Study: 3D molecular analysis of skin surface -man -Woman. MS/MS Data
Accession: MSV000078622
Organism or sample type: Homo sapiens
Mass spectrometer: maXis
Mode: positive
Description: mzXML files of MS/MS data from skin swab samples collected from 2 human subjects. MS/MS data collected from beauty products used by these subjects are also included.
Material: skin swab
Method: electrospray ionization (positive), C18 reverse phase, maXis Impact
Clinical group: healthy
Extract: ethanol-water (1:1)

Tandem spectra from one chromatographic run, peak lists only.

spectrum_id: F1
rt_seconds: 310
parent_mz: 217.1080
moz: [104.981,114.053,128.981,136.050,156.902,160.043,167.085,174.988,190.096,215.051,217.104]
RelativeIntensity: [11,16,16,13,12,14,18,16,11,7,100]

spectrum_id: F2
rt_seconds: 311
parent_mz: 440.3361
moz: [93.066,142.043,152.010,155.038,239.118,241.107,244.897,279.027,279.223,307.188,312.161,323.141,339.230,355.245,363.256,381.254,384.202,394.221,398.206,399.358,405.233,421.256,423.260,424.186,424.251,438.294,438.735,440.336]
RelativeIntensity: [12,11,14,12,10,12,12,9,8,8,13,8,16,10,11,9,10,14,11,8,10,12,11,12,9,12,8,100]

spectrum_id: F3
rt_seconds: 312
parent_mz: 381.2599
moz: [107.081,129.064,209.131,228.042,247.915,257.181,261.771,293.214,297.074,300.790,305.099,315.945,317.209,320.873,323.180,330.744,331.236,338.205,346.245,347.149,361.206,363.200,365.247,375.179,379.212,379.247,379.277,381.261]
RelativeIntensity: [15,9,6,6,8,5,7,10,7,9,6,3,6,9,6,8,7,8,8,6,8,11,7,9,8,7,8,100]

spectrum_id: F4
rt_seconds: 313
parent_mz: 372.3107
moz: [139.032,144.075,170.118,181.125,197.051,219.115,222.228,245.215,253.216,254.251,255.250,263.238,267.004,277.218,286.341,306.257,313.212,316.175,325.093,327.149,329.760,330.151,331.131,355.260,357.266,370.284,370.315,372.312]
RelativeIntensity: [24,23,18,22,19,24,17,18,32,17,18,20,28,16,20,20,38,19,21,27,21,19,21,29,19,20,17,100]

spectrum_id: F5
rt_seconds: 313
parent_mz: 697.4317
moz: [163.068,193.079,205.129,228.077,235.097,289.099,323.237,347.201,351.209,352.217,363.218,380.210,381.258,397.201,419.807,479.280,491.291,509.314,512.700,513.255,529.260,567.865,597.321,605.231,653.398,694.866,695.368,695.381]
RelativeIntensity: [66,67,79,64,56,67,73,59,73,69,54,67,59,54,70,59,61,100,56,56,59,69,60,56,73,66,60,96]

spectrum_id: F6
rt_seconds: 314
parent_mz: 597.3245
moz: [133.060,133.083,231.223,279.719,285.106,286.270,291.208,293.177,303.148,324.197,353.185,371.211,375.252,395.225,411.232,458.178,460.225,464.221,493.600,508.260,510.495,525.134,562.151,563.341,577.274,595.345,595.688,597.323]
RelativeIntensity: [15,16,17,13,18,20,16,13,17,14,15,13,15,16,15,15,17,17,16,14,18,13,18,13,13,76,14,100]

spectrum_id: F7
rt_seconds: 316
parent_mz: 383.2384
moz: [115.075,147.111,159.085,164.112,183.093,193.054,225.091,227.162,228.071,239.087,244.066,247.116,251.074,259.153,273.178,277.175,321.194,324.115,330.248,334.129,337.192,349.213,367.258,368.272,373.211,381.218,381.257,383.240]
RelativeIntensity: [22,25,26,28,24,21,33,24,46,28,27,21,37,31,21,22,26,25,28,28,24,25,29,21,29,26,100,89]

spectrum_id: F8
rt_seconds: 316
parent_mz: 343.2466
moz: [135.079,157.088,163.071,169.126,189.022,209.200,214.150,215.218,219.097,224.065,240.233,242.242,247.201,249.138,251.254,255.257,280.145,281.192,282.130,283.084,288.020,295.228,301.122,309.214,326.268,341.217,341.267,343.244]
RelativeIntensity: [27,24,14,40,19,33,36,25,31,26,100,20,18,31,22,26,29,14,36,32,16,21,25,25,14,24,27,17]

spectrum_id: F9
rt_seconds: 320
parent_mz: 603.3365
moz: [105.064,121.095,124.074,125.095,153.089,205.050,227.127,249.151,304.703,318.301,347.178,349.686,359.217,381.702,397.220,397.258,415.230,416.053,416.231,417.225,487.725,501.234,526.522,549.304,567.317,568.325,585.337,601.335]
RelativeIntensity: [14,15,14,22,17,14,63,16,14,21,13,14,14,13,61,13,100,14,33,16,13,15,16,17,67,24,26,28]

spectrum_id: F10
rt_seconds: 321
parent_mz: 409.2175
moz: [118.021,122.915,124.998,140.985,149.053,176.120,177.058,191.068,231.968,239.164,248.159,263.138,263.186,307.240,309.939,333.257,341.238,346.137,349.198,352.034,352.180,369.212,378.226,397.233,401.106,407.237,407.268,409.219]
RelativeIntensity: [16,12,11,13,15,15,17,15,13,16,19,16,15,16,12,19,14,12,19,11,12,11,11,16,16,13,14,100]

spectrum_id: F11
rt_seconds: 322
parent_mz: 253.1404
moz: [91.052,121.095,137.934,167.793,175.083,177.013,180.234,184.121,189.016,191.121,195.236,209.128,214.014,219.749,221.943,224.086,229.863,235.161,248.184,251.146,251.157,251.235,253.140]
RelativeIntensity: [9,6,8,9,10,9,3,7,6,9,7,8,9,4,5,7,8,6,8,9,6,10,100]

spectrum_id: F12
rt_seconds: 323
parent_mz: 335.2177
moz: [110.136,119.085,163.147,167.018,174.095,179.071,197.076,202.139,206.123,211.075,221.111,242.177,255.212,256.180,264.330,266.145,268.951,269.111,277.172,279.160,290.132,296.152,317.212,327.138,332.828,333.150,333.195,335.222]
RelativeIntensity: [21,13,34,27,17,22,15,17,32,28,17,21,25,19,16,16,23,30,21,18,28,25,19,31,14,20,15,100]

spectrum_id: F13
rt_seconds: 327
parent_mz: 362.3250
moz: [83.953,116.044,133.060,135.000,139.082,154.080,168.141,193.115,197.973,198.116,199.064,206.094,217.137,232.071,250.081,275.191,293.882,305.085,319.147,327.303,328.298,343.244,344.320,345.286,345.328,360.221,360.349,362.323]
RelativeIntensity: [18,25,27,18,19,34,19,19,38,18,33,31,18,25,21,24,22,21,24,22,21,23,23,31,19,30,29,100]

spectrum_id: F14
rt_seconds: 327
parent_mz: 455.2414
moz: [115.071,125.025,134.116,145.013,154.026,165.087,170.103,171.137,202.162,207.147,211.124,221.072,227.120,260.205,338.124,341.241,361.165,368.245,373.238,375.005,415.277,419.314,435.311,436.142,437.244,453.184,453.243,455.242]
RelativeIntensity: [9,9,8,10,8,10,14,10,9,7,8,9,10,7,11,10,12,11,8,10,10,9,9,7,9,8,10,100]

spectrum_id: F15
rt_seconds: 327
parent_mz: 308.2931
moz: [107.083,126.973,133.120,156.095,161.089,162.999,187.108,193.127,201.173,220.073,231.180,233.112,234.064,247.019,247.126,271.312,273.849,281.319,289.163,291.030,291.176,293.194,306.201,306.320,308.294]
RelativeIntensity: [12,32,25,15,16,21,26,36,43,20,28,24,9,26,27,19,18,10,36,18,30,31,27,26,100]

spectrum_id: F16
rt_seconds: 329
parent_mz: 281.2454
moz: [123.114,139.112,149.096,151.142,163.027,168.066,204.107,223.128,228.062,231.011,236.102,261.188,263.202,265.889,279.100,279.123,279.155,279.193,281.248]
RelativeIntensity: [71,79,56,73,61,84,65,55,48,48,100,52,52,26,45,65,79,50,58]

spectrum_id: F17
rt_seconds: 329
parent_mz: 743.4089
moz: [217.111,227.120,243.141,271.109,271.916,284.888,294.234,299.214,304.181,335.112,354.285,369.246,397.257,399.238,452.276,461.250,461.943,463.899,500.277,546.372,585.342,645.373,661.908,680.457,694.561,710.914,739.436,741.389]
RelativeIntensity: [72,63,67,57,60,57,57,76,56,65,85,68,69,59,59,57,57,59,60,61,65,57,100,79,60,57,69,97]

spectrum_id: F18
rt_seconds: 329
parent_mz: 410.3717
moz: [121.093,123.116,129.128,132.987,138.130,149.065,172.089,187.877,197.120,198.186,215.080,222.967,226.113,227.054,229.046,247.173,283.077,295.686,301.149,301.211,331.265,349.325,365.193,367.372,377.336,378.280,393.327,410.375]
RelativeIntensity: [10,10,11,12,10,11,13,12,12,12,11,12,10,13,13,12,14,12,11,10,12,10,10,16,10,11,11,100]

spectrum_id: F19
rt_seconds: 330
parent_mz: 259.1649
moz: [95.081,112.967,169.144,174.978,186.853,221.260,223.193,227.108,230.126,233.094,233.133,245.202,249.066,257.115,257.247,259.168]
RelativeIntensity: [25,31,27,42,24,3,23,56,34,39,30,13,22,37,20,100]

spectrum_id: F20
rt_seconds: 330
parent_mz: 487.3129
moz: [111.076,125.096,130.046,151.108,173.076,223.092,228.977,267.146,283.198,297.125,299.180,301.035,320.691,327.217,353.215,357.232,370.192,389.187,393.328,408.251,438.343,448.252,460.281,467.279,469.313,485.148,485.280,485.366]
RelativeIntensity: [68,68,73,58,70,70,87,72,65,67,77,67,82,60,65,60,65,68,75,93,73,72,70,68,97,85,100,77]

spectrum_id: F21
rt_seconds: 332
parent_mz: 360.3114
moz: [82.037,91.048,123.043,132.103,135.114,144.056,158.133,196.236,209.076,227.057,238.211,239.164,255.229,263.816,292.053,308.162,315.941,323.177,335.878,341.231,341.878,342.051,342.180,343.082,343.237,344.306,360.311]
RelativeIntensity: [12,20,29,25,7,10,26,33,19,16,27,22,42,9,8,22,20,14,23,16,18,10,19,17,17,24,100]

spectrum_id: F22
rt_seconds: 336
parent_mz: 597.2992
moz: [125.094,126.093,141.086,142.941,157.980,199.129,227.105,235.131,268.129,283.154,289.136,308.910,311.124,319.179,327.052,329.190,333.144,337.271,338.283,341.186,378.431,409.205,483.265,505.395,555.298,581.331,585.306,595.340]
RelativeIntensity: [23,26,29,25,37,33,38,33,33,26,26,30,71,25,31,34,29,100,60,33,33,25,34,24,28,26,27,38]

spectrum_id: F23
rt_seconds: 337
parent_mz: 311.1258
moz: [98.011,115.054,127.107,141.093,142.936,149.016,175.170,194.125,211.153,213.129,219.882,249.179,251.124,253.137,263.205,268.266,272.133,274.874,275.194,277.172,282.274,293.177,296.291,296.300,309.136,309.164,309.201,311.123]
RelativeIntensity: [11,17,16,12,20,13,14,11,18,16,12,11,12,14,13,10,10,10,15,17,11,13,12,14,14,14,15,100]

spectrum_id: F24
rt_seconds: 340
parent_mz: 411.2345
moz: [107.081,108.897,138.021,198.977,204.768,209.203,220.809,225.154,229.016,229.122,238.085,276.166,277.016,282.137,293.678,302.124,326.728,345.390,346.653,350.263,353.189,354.095,354.218,355.211,376.336,409.216,409.285,411.238]
RelativeIntensity: [17,16,19,22,20,17,17,17,11,12,13,18,20,12,13,12,12,15,11,16,18,13,15,15,16,13,15,100]

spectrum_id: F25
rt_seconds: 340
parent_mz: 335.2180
moz: [84.871,89.013,97.022,139.975,142.017,149.060,151.096,158.995,185.783,195.119,202.776,226.209,238.125,242.093,245.062,277.053,281.042,285.288,289.173,299.115,307.237,319.268,333.159,333.205,333.319,335.220]
RelativeIntensity: [5,17,17,16,16,6,18,16,13,18,14,16,14,12,10,13,3,18,17,6,12,13,14,31,12,100]

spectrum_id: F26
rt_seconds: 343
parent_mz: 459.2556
moz: [131.064,140.081,199.168,211.060,215.113,217.105,230.117,309.214,310.312,337.115,338.131,341.201,354.327,376.120,390.429,396.145,403.233,419.167,426.278,437.282,439.774,443.286,444.267,451.333,456.778,457.277,457.727,459.261]
RelativeIntensity: [25,24,21,26,20,19,22,23,29,56,21,25,22,20,25,32,20,20,19,21,23,22,19,20,22,29,21,100]

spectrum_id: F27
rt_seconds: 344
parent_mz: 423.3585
moz: [107.079,168.133,175.136,209.182,211.005,213.156,229.010,249.085,282.221,285.123,286.169,295.204,297.043,315.754,320.294,321.292,321.302,321.315,329.222,330.180,341.109,348.671,352.202,385.158,404.877,407.170,421.246,423.353]
RelativeIntensity: [32,25,23,23,32,30,25,25,28,30,29,34,36,32,100,28,32,32,30,35,23,23,29,35,36,29,23,76]

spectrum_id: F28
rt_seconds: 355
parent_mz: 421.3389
moz: [109.057,117.065,128.981,131.171,172.952,173.067,189.090,203.136,209.047,209.180,267.146,269.108,285.056,296.286,318.281,320.282,321.166,355.722,363.336,364.342,376.220,383.200,387.952,390.712,410.321,419.271,419.355,421.340]
RelativeIntensity: [15,13,11,13,15,13,12,13,11,11,17,14,13,12,15,11,12,16,18,12,19,14,15,15,15,14,14,100]

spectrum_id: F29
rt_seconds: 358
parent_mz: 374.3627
moz: [82.962,96.085,162.030,170.142,181.908,208.242,227.063,253.217,254.218,258.273,267.188,306.167,307.111,312.328,313.163,320.250,326.325,333.172,333.682,335.163,336.155,336.330,337.322,351.165,354.342,357.138,372.346,374.362]
RelativeIntensity: [7,8,10,8,12,7,8,20,8,8,9,9,9,24,10,8,7,22,10,8,8,13,8,9,8,7,8,100]

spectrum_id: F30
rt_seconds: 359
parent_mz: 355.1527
moz: [119.089,121.069,169.100,191.071,191.096,213.057,237.219,238.917,269.219,284.706,290.179,293.212,295.177,295.902,296.297,297.228,297.292,298.093,301.874,313.181,333.195,335.217,336.326,338.346,339.267,339.340,353.154,355.152]
RelativeIntensity: [11,10,8,8,7,9,7,11,11,9,7,8,8,9,21,9,8,7,8,55,10,8,9,20,14,13,10,100]

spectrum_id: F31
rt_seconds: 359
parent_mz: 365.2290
moz: [109.059,117.069,164.859,193.117,195.103,210.950,224.139,228.083,233.072,235.146,246.154,271.090,282.277,309.259,317.148,335.724,341.988,345.205,347.275,349.131,349.146,350.300,361.373,362.153,363.184,363.214,363.249,365.225]
RelativeIntensity: [6,12,5,8,10,10,10,9,8,8,11,8,19,7,10,11,9,10,5,9,8,7,6,4,7,9,9,100]

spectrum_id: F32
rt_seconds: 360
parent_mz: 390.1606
moz: [105.968,149.017,163.109,215.142,219.080,225.150,242.180,243.162,244.157,253.226,255.237,269.235,294.019,305.147,307.191,334.919,336.209,347.215,349.129,350.132,351.124,367.101,367.145,375.282,387.128,387.352,388.248,388.339]
RelativeIntensity: [21,20,20,16,28,40,25,16,23,18,15,20,17,18,25,20,15,20,21,18,40,18,28,17,22,20,18,100]

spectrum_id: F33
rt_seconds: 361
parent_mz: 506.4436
moz: [105.068,111.076,121.100,139.051,177.114,196.029,240.063,265.775,278.784,289.109,292.169,301.214,312.323,329.142,353.121,356.356,410.679,421.350,446.211,452.302,460.810,473.238,490.453,501.693,503.206,503.331,504.286,506.441]
RelativeIntensity: [8,12,8,10,8,8,8,8,9,9,8,8,13,9,8,11,10,9,8,9,9,16,13,11,10,14,12,100]

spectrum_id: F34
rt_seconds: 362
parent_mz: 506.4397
moz: [156.102,180.175,193.076,193.990,213.109,223.979,229.863,279.226,307.223,309.921,310.212,314.980,366.282,397.154,403.245,437.136,448.678,453.335,469.053,473.394,484.798,490.281,490.369,491.335,503.301,503.451,504.293,506.442]
RelativeIntensity: [10,9,10,14,10,10,9,10,10,12,10,9,10,10,14,10,9,9,10,11,10,9,9,11,10,10,10,100]

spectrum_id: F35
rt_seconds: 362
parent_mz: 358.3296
moz: [95.887,213.996,243.203,248.238,263.238,268.801,269.248,288.112,296.296,297.177,297.235,297.291,298.178,308.952,310.181,312.224,316.769,317.210,319.189,319.278,333.184,336.118,338.336,341.183,354.979,356.150,356.365,358.332]
RelativeIntensity: [18,12,14,12,23,14,32,16,25,14,15,14,15,16,18,13,20,13,18,15,14,16,15,14,16,35,30,100]

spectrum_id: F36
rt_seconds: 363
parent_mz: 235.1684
moz: [131.970,134.112,135.028,175.117,179.109,204.093,216.127,217.202,218.197,229.079,233.075,235.168]
RelativeIntensity: [22,30,23,24,25,22,17,27,21,16,18,100]

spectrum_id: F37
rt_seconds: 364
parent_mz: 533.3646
moz: [102.085,132.091,145.100,145.897,197.934,236.102,261.160,264.114,269.258,322.212,363.292,414.309,415.278,427.257,430.327,434.050,434.129,444.267,463.180,471.306,489.876,491.291,495.331,497.392,499.298,530.351,531.367,533.366]
RelativeIntensity: [22,30,31,22,25,26,22,23,21,21,25,26,43,30,23,25,22,24,26,24,21,22,26,23,27,30,100,99]

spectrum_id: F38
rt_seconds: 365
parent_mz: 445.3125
moz: [99.040,105.070,121.062,154.087,166.055,203.097,211.005,216.991,269.137,281.169,283.260,328.702,344.174,345.309,357.149,365.138,383.165,402.769,414.706,420.232,425.260,436.670,443.165,443.219,443.249,443.291,443.385,445.309]
RelativeIntensity: [19,19,17,17,15,16,15,19,14,15,24,20,15,19,20,17,15,21,18,20,16,14,24,18,17,17,35,100]

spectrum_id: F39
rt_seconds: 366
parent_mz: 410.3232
moz: [107.089,132.099,136.115,165.123,170.994,223.095,231.211,240.156,241.035,259.070,277.208,293.211,295.252,302.248,308.288,310.272,317.234,351.127,367.173,368.689,369.144,371.160,388.932,390.193,391.235,393.312,400.221,410.323]
RelativeIntensity: [12,8,9,11,11,10,12,10,10,7,10,11,10,12,9,9,9,8,7,14,12,10,9,9,10,8,12,100]

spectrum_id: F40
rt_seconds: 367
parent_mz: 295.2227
moz: [119.953,135.077,136.117,160.108,160.133,161.131,162.048,163.086,165.056,189.035,203.117,207.075,219.218,221.122,222.112,231.014,233.185,237.217,245.159,255.244,257.254,277.212,278.240,293.115,293.189,293.203,293.242,295.226]
RelativeIntensity: [23,22,23,19,100,20,20,24,22,21,24,15,26,25,17,19,23,20,22,17,16,28,20,17,25,17,31,71]

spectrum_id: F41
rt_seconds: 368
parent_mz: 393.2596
moz: [109.107,120.088,145.097,150.038,150.182,209.044,215.904,223.193,256.265,279.153,283.084,294.329,297.235,309.319,317.173,320.214,333.137,337.235,347.130,348.202,350.181,350.989,364.676,376.289,391.200,391.286,391.369,393.266]
RelativeIntensity: [37,44,39,39,26,30,30,33,43,27,26,37,32,39,26,36,24,30,29,46,37,38,30,27,34,28,46,100]

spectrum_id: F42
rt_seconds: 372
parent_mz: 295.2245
moz: [96.859,119.970,122.089,123.103,130.134,160.132,162.129,179.143,181.122,185.129,193.156,195.133,195.211,206.165,221.152,223.172,229.070,237.215,239.238,257.241,273.069,279.227,292.874,293.030,293.180,293.212,293.241,295.220]
RelativeIntensity: [16,19,17,17,17,100,19,19,23,20,21,25,16,20,19,21,21,16,21,17,18,18,16,14,23,16,39,77]

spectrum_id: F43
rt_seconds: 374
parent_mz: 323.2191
moz: [121.008,125.056,132.066,146.053,160.133,179.138,188.122,189.158,196.093,201.862,224.098,251.187,261.224,277.188,289.850,293.136,293.160,296.128,307.275,319.844,321.240,323.216]
RelativeIntensity: [20,20,19,31,29,24,28,20,23,4,27,24,26,22,28,31,11,12,25,15,34,100]

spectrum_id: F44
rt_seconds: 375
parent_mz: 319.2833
moz: [133.081,135.114,151.098,213.219,219.094,229.076,254.053,263.167,273.141,300.220,315.121,315.923,317.088,317.178,317.208]
RelativeIntensity: [62,53,74,44,51,71,68,59,46,75,31,38,22,75,100]

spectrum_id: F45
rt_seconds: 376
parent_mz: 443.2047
moz: [114.896,131.030,142.934,203.892,204.896,216.144,231.913,241.122,245.143,275.195,298.296,300.676,320.225,327.041,339.245,360.111,361.253,365.220,382.351,406.173,409.314,410.159,424.202,425.178,430.021,441.056,441.340,443.204]
RelativeIntensity: [2,2,2,2,2,2,3,2,2,2,2,2,2,2,2,3,3,2,2,2,2,2,2,2,2,2,2,100]

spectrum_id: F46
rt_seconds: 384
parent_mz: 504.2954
moz: [109.036,160.127,161.117,208.004,222.967,228.827,244.129,259.965,270.003,283.266,284.214,284.266,285.275,313.150,333.275,339.282,380.315,395.249,396.310,401.130,407.332,421.203,460.162,460.285,466.174,474.803,502.447,504.299]
RelativeIntensity: [6,7,6,6,6,8,9,6,7,6,6,14,7,7,7,6,6,6,6,6,6,7,7,6,6,6,7,100]

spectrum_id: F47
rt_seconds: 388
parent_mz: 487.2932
moz: [95.070,119.085,133.065,155.062,169.193,173.132,188.106,195.183,211.158,214.118,221.140,225.151,248.172,257.069,257.254,271.070,301.294,318.148,326.210,354.889,373.196,383.146,406.167,407.337,408.336,461.280,485.290,485.338]
RelativeIntensity: [10,12,10,12,11,11,12,12,16,10,10,11,10,10,13,11,12,11,10,12,13,12,17,100,49,11,23,13]

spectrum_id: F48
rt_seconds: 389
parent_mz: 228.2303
moz: [81.950,105.935,125.127,133.860,143.954,155.087,166.959,184.099,186.956,197.104,201.147,203.131,204.987,207.112,228.231]
RelativeIntensity: [3,10,9,8,11,8,10,7,10,6,7,9,10,14,100]

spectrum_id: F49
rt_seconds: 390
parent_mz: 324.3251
moz: [113.090,119.030,123.037,128.992,155.139,183.056,185.021,199.042,203.894,212.970,213.083,226.020,235.170,240.134,251.238,258.100,264.266,265.253,266.207,267.263,271.142,282.023,283.184,285.281,299.155,311.075,311.191,324.324]
RelativeIntensity: [12,16,12,17,14,9,26,16,12,12,10,6,12,6,13,7,8,11,12,9,12,10,11,11,14,11,10,100]

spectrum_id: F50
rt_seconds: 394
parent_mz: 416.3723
moz: [102.107,107.005,164.985,201.142,205.161,248.212,261.130,263.005,271.151,283.261,284.160,284.270,285.265,290.891,297.277,298.281,306.731,308.155,318.014,319.282,344.240,355.279,373.346,381.400,402.366,414.356,414.714,416.373]
RelativeIntensity: [4,3,3,5,4,4,3,4,4,34,4,4,4,4,9,4,4,4,4,4,3,4,3,3,4,7,4,100]

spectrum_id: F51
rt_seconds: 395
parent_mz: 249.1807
moz: [116.053,137.092,150.138,160.118,173.216,185.872,191.104,195.111,198.063,218.088,218.108,228.098,249.180]
RelativeIntensity: [36,33,44,32,37,20,12,45,34,8,20,27,100]
